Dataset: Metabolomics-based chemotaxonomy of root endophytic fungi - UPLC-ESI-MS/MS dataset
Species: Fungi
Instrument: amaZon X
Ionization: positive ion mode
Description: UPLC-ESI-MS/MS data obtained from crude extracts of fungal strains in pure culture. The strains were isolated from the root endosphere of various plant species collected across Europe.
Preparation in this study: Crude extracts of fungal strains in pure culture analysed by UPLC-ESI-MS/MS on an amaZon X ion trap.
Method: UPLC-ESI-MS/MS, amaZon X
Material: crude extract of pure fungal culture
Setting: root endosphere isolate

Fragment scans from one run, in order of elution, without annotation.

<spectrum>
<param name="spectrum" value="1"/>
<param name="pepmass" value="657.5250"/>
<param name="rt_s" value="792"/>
<mz>375.165 376.184 569.416 331.090 503.225 570.417 641.377 638.189 640.280 447.186 461.232 377.294 637.368 610.322 349.253 378.203 455.209 257.235</mz>
<intensity>999 141 124 85 59 51 44 42 41 40 34 33 32 27 24 23 22 22</intensity>
</spectrum>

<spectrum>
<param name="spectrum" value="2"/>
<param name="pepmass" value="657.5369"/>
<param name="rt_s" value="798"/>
<mz>375.168 639.407 640.268 641.360 620.452 637.392 410.218 623.383 638.385 376.121 378.242 619.412 408.136 411.129 610.395 377.230 426.250 627.359</mz>
<intensity>999 325 287 268 268 220 218 195 192 177 163 163 146 144 142 119 117 115</intensity>
</spectrum>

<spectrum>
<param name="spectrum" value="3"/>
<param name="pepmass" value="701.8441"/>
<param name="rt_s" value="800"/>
<mz>419.180 665.409 683.377 684.384 682.434 667.369 375.215 420.211 629.445 663.454 666.438 631.587 613.384 657.400 421.268 664.268 668.389 682.132</mz>
<intensity>999 541 419 413 390 387 265 247 220 201 198 190 176 167 160 139 127 125</intensity>
</spectrum>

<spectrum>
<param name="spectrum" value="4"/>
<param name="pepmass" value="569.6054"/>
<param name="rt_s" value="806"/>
<mz>552.376 551.393 523.278 287.109 550.327 553.324 371.248 288.129 289.168 549.331 505.359 552.906 194.121 484.179 405.182 524.257 315.102 299.040</mz>
<intensity>999 993 640 532 529 432 420 402 340 309 302 298 280 273 254 248 239 238</intensity>
</spectrum>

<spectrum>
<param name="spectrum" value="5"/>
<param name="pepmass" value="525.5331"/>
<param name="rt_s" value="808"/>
<mz>283.262 270.263 463.302 284.267 271.290 507.249 327.187 509.262 508.384 256.268 297.227 489.280 464.259 506.290 298.312 461.277 243.007 211.089</mz>
<intensity>999 979 190 159 149 137 136 126 116 112 107 99 94 92 64 63 57 55</intensity>
</spectrum>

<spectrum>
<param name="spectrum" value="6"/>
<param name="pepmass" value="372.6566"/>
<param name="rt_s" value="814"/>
<mz>110.081 354.996 354.357 336.772 271.127 275.053 268.296 302.116 327.150 341.304 328.226 105.021 335.137 297.143 312.240 331.163 355.397 300.178</mz>
<intensity>999 163 134 112 107 105 101 100 95 94 94 90 87 83 78 74 73 68</intensity>
</spectrum>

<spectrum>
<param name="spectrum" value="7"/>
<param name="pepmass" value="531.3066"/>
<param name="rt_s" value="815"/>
<mz>429.263 370.221 413.264 371.202 430.290 369.241 473.273 414.284 301.185 343.228 372.195 471.297 387.154 412.280 315.164 411.364 249.120 283.198</mz>
<intensity>999 580 297 248 245 150 88 79 77 50 45 41 38 30 28 28 26 26</intensity>
</spectrum>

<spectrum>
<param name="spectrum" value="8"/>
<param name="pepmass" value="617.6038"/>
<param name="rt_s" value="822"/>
<mz>598.411 308.202 393.179 499.374 401.025 600.243 585.299 584.136 316.116 548.304 443.343 294.304 515.178 448.491 435.147 366.363 518.183 215.022</mz>
<intensity>999 828 771 756 726 720 656 624 612 600 557 555 535 507 490 467 466 461</intensity>
</spectrum>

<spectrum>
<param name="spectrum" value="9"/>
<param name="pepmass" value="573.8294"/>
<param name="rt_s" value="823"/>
<mz>538.458 556.506 535.278 553.318 557.482 554.296 555.431 394.292 539.397 529.390 569.335 539.666 277.262 349.117 372.228 294.325 538.621 276.181</mz>
<intensity>999 842 433 416 363 302 300 260 241 234 191 184 176 171 164 156 154 139</intensity>
</spectrum>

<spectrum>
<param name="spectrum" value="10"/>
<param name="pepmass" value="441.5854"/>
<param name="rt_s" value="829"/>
<mz>287.194 233.127 215.146 189.145 423.290 243.152 145.088 187.096 135.102 177.061 191.152 234.138 173.119 327.248 235.071 149.060 407.369 269.147</mz>
<intensity>999 960 857 720 661 614 587 580 573 524 474 468 457 415 405 384 333 320</intensity>
</spectrum>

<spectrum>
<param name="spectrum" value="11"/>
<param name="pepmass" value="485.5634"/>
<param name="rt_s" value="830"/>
<mz>255.143 321.084 422.242 468.265 467.306 256.178 197.109 441.145 469.834 440.378 457.226 369.115 466.280 381.241 260.178 355.116 432.178 277.115</mz>
<intensity>999 592 563 497 464 396 373 367 328 324 322 310 309 290 286 260 252 236</intensity>
</spectrum>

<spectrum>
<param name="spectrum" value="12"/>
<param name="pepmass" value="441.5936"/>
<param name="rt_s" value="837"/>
<mz>423.305 422.395 424.283 287.200 233.143 405.189 345.209 198.034 285.138 235.083 406.214 357.251 191.177 331.312 229.172 283.102 242.207 261.081</mz>
<intensity>999 634 344 333 300 277 262 229 224 182 176 174 167 162 161 156 156 155</intensity>
</spectrum>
